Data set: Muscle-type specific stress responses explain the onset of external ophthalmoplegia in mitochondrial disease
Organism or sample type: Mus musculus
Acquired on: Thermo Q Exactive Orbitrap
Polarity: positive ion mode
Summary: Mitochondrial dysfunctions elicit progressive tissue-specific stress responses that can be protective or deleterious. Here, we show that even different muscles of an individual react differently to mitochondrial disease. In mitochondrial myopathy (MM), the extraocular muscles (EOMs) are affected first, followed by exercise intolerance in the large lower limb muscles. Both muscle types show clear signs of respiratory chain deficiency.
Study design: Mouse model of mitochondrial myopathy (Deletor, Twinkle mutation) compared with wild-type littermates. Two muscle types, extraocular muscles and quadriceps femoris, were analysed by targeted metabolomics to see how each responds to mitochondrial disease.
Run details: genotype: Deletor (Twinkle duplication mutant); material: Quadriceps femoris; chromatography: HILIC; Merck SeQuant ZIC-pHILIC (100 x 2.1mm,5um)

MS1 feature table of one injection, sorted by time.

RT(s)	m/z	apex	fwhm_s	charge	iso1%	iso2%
817	60.045	2.3e5	129	-	-	-
817	205.004	1.9e5	107	-	-	-
817	214.647	1.7e5	14	2	30	-
818	104.071	1.7e6	18	-	-	-
818	61.040	1.1e6	14	1	3	-
818	60.081	7.9e5	7	-	-	-
818	88.076	5.3e5	61	-	-	-
818	76.039	1.0e5	15	-	-	-
819	300.984	3.3e5	119	1	17	17
819	104.079	2.9e5	6	-	-	-
819	233.150	2.3e5	14	-	-	-
820	59.061	1.7e6	5	-	-	-
820	157.097	6.4e5	18	1	7	-
820	86.096	1.7e5	72	-	-	-
820	144.138	1.1e5	15	-	-	-
822	58.065	1.1e6	18	1	4	-
822	59.073	2.3e5	18	-	-	-
822	131.082	2.0e5	20	-	-	-
824	130.086	2.5e5	21	-	-	-
824	84.081	8.7e4	18	-	-	-
825	105.104	4.1e5	19	-	-	-
825	259.957	1.6e5	37	-	-	-
826	104.104	7.9e5	16	-	-	-
826	104.100	1.4e5	13	-	-	-
827	59.061	1.9e6	7	-	-	-
827	347.229	1.3e6	21	1	16	-
827	60.081	1.1e6	12	-	-	-
827	369.250	4.1e5	15	1	21	-
827	357.226	1.2e5	21	-	-	-
829	83.060	2.1e6	18	-	-	-
829	104.071	1.8e6	36	-	-	-
829	61.040	1.1e6	66	-	-	-
829	86.060	2.2e5	58	-	-	-
829	185.129	2.2e5	15	-	-	-
830	123.055	1.3e6	43	-	-	-
830	116.071	1.2e6	6	-	-	-
830	191.139	5.4e5	14	-	-	-
830	104.112	4.8e5	13	-	-	-
830	70.065	3.2e5	8	-	-	-
830	140.118	1.3e5	25	-	-	-
831	125.071	8.5e4	20	-	-	-
832	340.223	3.6e5	18	1	19	-
833	229.155	2.7e5	18	1	14	-
833	104.113	2.4e5	19	-	-	-
833	183.149	2.2e5	14	-	-	-
834	228.171	6.7e5	14	1	12	-
834	401.239	1.1e5	15	-	-	-
836	177.087	4.9e5	17	-	-	-
836	72.081	3.6e5	7	1	5	-
836	141.051	3.0e5	93	-	-	-
836	357.267	1.6e5	12	-	-	-
836	204.134	1.3e5	14	-	-	-
836	212.105	1.2e5	41	-	-	-
836	165.068	8.5e4	90	-	-	-
837	116.071	2.0e6	11	1	5	-
837	59.061	2.0e6	8	-	-	-
837	218.150	7.1e5	13	1	11	-
837	70.065	4.5e5	15	1	5	-
837	196.093	8.3e4	14	-	-	-
838	123.055	1.2e6	8	-	-	-
838	115.087	7.6e5	17	1	6	-
839	265.112	1.9e5	25	-	-	-
843	137.046	4.6e5	11	-	-	-
844	231.969	1.3e5	32	-	-	-
845	116.071	1.0e6	10	-	-	-
845	76.076	3.1e5	8	-	-	-
851	322.077	9.9e4	11	-	-	-
851	139.988	8.7e4	27	-	-	-
855	134.118	1.4e5	19	-	-	-
858	86.060	2.0e5	79	-	-	-
859	123.055	1.2e6	18	-	-	-
859	137.046	4.3e5	136	-	-	-
861	189.135	9.5e5	18	1	9	-
862	161.129	1.7e6	14	1	8	-
864	244.141	1.5e5	17	1	13	-
864	325.161	1.2e5	16	-	-	-
870	58.065	9.5e4	19	-	-	-
874	90.055	6.7e5	16	-	-	-
876	246.156	2.5e5	14	1	11	-
879	141.051	4.0e5	70	1	5	-
880	123.040	2.2e6	161	-	-	-
880	203.007	1.3e6	96	1	12	-
880	193.132	6.2e5	11	2	17	-
880	260.997	1.5e5	47	-	-	-
880	218.984	1.4e5	121	-	-	-
880	221.017	1.3e5	69	-	-	-
880	181.031	1.3e5	27	-	-	-
880	199.132	9.1e4	10	-	-	-
880	161.980	9.0e4	29	-	-	-
880	290.207	8.2e4	14	-	-	-
882	123.055	1.2e6	23	-	-	-
883	83.060	1.6e6	14	-	-	-
883	95.060	2.0e5	11	-	-	-
888	83.060	1.5e6	7	-	-	-
888	123.055	1.1e6	13	-	-	-
893	132.102	1.2e6	27	-	-	-
893	164.128	2.9e5	21	-	-	-
893	84.081	2.8e5	5	-	-	-
893	200.139	1.1e5	15	-	-	-
894	229.155	3.4e5	15	-	-	-
